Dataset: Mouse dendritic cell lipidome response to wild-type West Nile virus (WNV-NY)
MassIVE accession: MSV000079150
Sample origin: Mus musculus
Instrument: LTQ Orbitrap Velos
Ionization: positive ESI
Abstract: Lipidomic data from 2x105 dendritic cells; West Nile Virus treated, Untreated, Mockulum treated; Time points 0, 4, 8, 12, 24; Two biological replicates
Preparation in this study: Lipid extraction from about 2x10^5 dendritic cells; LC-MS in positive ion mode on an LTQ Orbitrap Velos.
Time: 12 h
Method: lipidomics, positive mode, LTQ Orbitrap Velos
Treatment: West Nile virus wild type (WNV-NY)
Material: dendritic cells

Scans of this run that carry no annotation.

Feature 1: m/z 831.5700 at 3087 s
- 219.172		39
- 231.175		100
- 516.330		4
- 572.266		7
- 740.434		9
- 775.510		23
- 796.527		23

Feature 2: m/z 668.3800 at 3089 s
- 336.184		5
- 510.194		11
- 511.196		16
- 566.257		5
- 567.260		15
- 622.320		13
- 623.323		100

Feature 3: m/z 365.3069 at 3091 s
- 189.188		4
- 207.232		5
- 267.264		4
- 291.262		5
- 297.172		5
- 323.314		4
- 329.402		24
- 330.333		5
- 347.341		100

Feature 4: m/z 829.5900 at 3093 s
- 203.121		11
- 219.092		100
- 369.274		8
- 728.552		9
- 771.651		11
- 784.561		14
- 794.614		8
- 810.653		9
- 811.804		10
- 812.646		27

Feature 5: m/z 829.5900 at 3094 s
- 203.127		5
- 219.091		100
- 369.238		5
- 728.522		12
- 769.847		6
- 770.679		9
- 771.640		7
- 811.543		13
- 812.722		23
- 817.370		5

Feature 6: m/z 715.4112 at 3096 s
- 547.222		10
- 603.286		65
- 659.348		26
- 715.412		100

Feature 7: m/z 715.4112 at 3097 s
- 603.317		13
- 659.375		100
- 660.206		4
- 715.420		47

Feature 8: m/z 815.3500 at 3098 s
- 184.012		10
- 195.009		100
- 219.164		57
- 233.143		26
- 630.508		6
- 724.456		6
- 770.678		12
- 780.541		55
- 797.729		7
- 798.621		9

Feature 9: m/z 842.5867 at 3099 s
- 339.379		100
- 503.133		43
- 657.724		79
- 674.250		41
- 701.827		66
- 786.638		57
- 788.745		44
- 807.690		39
- 824.718		90
- 825.599		68

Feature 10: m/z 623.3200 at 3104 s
- 147.118		3
- 148.122		2
- 189.166		2
- 245.000		2
- 377.095		2
- 378.099		2
- 433.159		13
- 434.162		22
- 435.165		11
- 623.324		100

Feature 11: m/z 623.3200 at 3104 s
- 377.231		10
- 378.168		10
- 417.205		31
- 433.217		61
- 434.220		100
- 435.210		26
- 510.256		19
- 511.274		23
- 566.340		28
- 567.319		45

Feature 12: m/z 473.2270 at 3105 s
- 117.011		15
- 147.022		6
- 147.118		3
- 165.033		7
- 229.004		3
- 361.100		11
- 361.196		9
- 387.152		5
- 417.163		39
- 473.226		100

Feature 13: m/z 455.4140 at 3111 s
- 117.038		25
- 172.135		16
- 223.054		99
- 224.057		100
- 225.060		87
- 241.065		30
- 242.068		25
- 243.070		27
- 398.065		10
- 399.070		46

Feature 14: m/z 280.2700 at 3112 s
- 95.087		5
- 109.102		6
- 123.118		4
- 128.108		4
- 142.124		4
- 165.165		4
- 224.057		5
- 245.229		30
- 263.240		50
- 280.266		100

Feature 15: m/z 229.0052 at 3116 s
- 83.075		5
- 146.997		100
- 165.012		48
- 199.021		6
- 210.991		25

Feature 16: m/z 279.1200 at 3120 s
- 159.037		8
- 187.081		17
- 193.136		10
- 205.063		14
- 215.095		66
- 221.055		5
- 223.011		100
- 225.057		6
- 261.144		7

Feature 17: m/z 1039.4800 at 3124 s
- 627.357		41
- 643.575		31
- 652.453		27
- 664.359		26
- 897.833		27
- 968.876		31
- 992.312		30
- 1003.765		45
- 1021.607		100
- 1022.308		30

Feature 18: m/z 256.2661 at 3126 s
- 102.122		100
- 111.127		22
- 136.144		25
- 139.041		29
- 195.044		25
- 202.176		29
- 212.215		26
- 214.227		22
- 221.124		41
- 239.788		35

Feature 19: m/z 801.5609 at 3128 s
- 203.143		6
- 219.185		100
- 728.271		11
- 783.734		7
- 784.562		21

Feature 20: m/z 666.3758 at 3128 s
- 271.208		7
- 279.117		8
- 335.180		11
- 433.159		5
- 453.128		7
- 509.190		41
- 565.254		16
- 621.317		100

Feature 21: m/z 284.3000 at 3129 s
- 142.091		4
- 147.081		8
- 165.134		7
- 229.075		100
- 247.253		7
- 266.244		10
- 267.268		65

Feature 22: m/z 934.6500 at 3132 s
- 622.440		38
- 623.435		67
- 635.670		84
- 649.698		52
- 655.321		57
- 663.736		53
- 675.656		46
- 748.748		44
- 916.498		51
- 917.482		100

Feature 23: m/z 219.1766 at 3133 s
- 121.027		14
- 135.101		36
- 141.116		100
- 141.953		15
- 149.110		53
- 153.114		12
- 161.199		14
- 173.128		20
- 201.133		66
- 202.129		13

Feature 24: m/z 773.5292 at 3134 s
- 184.075		100
- 185.079		11
- 191.145		5
- 219.175		11
- 325.323		5
- 773.522		12

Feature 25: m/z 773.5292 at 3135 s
- 184.000		5
- 191.084		11
- 203.215		5
- 219.134		100
- 588.071		4
- 632.619		5
- 700.475		12
- 755.991		19
- 756.660		31

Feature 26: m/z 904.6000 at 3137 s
- 469.434		19
- 488.314		20
- 603.545		26
- 605.539		90
- 607.440		20
- 745.737		21
- 782.547		22
- 886.599		39
- 887.759		100
- 904.592		73

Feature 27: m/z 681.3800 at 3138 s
- 621.410		16
- 622.389		100
- 645.661		4
- 663.439		9

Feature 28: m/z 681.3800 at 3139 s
- 621.476		12
- 622.407		100
- 625.466		5
- 663.575		7
- 673.002		14

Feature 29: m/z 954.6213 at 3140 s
- 612.690		40
- 677.406		35
- 703.681		19
- 881.650		20
- 898.492		100
- 899.649		23
- 924.136		19
- 933.477		18
- 936.831		72
- 937.726		96

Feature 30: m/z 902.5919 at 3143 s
- 602.882		28
- 603.688		100
- 621.371		49
- 622.213		17
- 629.754		23
- 760.470		39
- 846.700		30
- 870.816		25
- 884.627		95
- 885.720		35
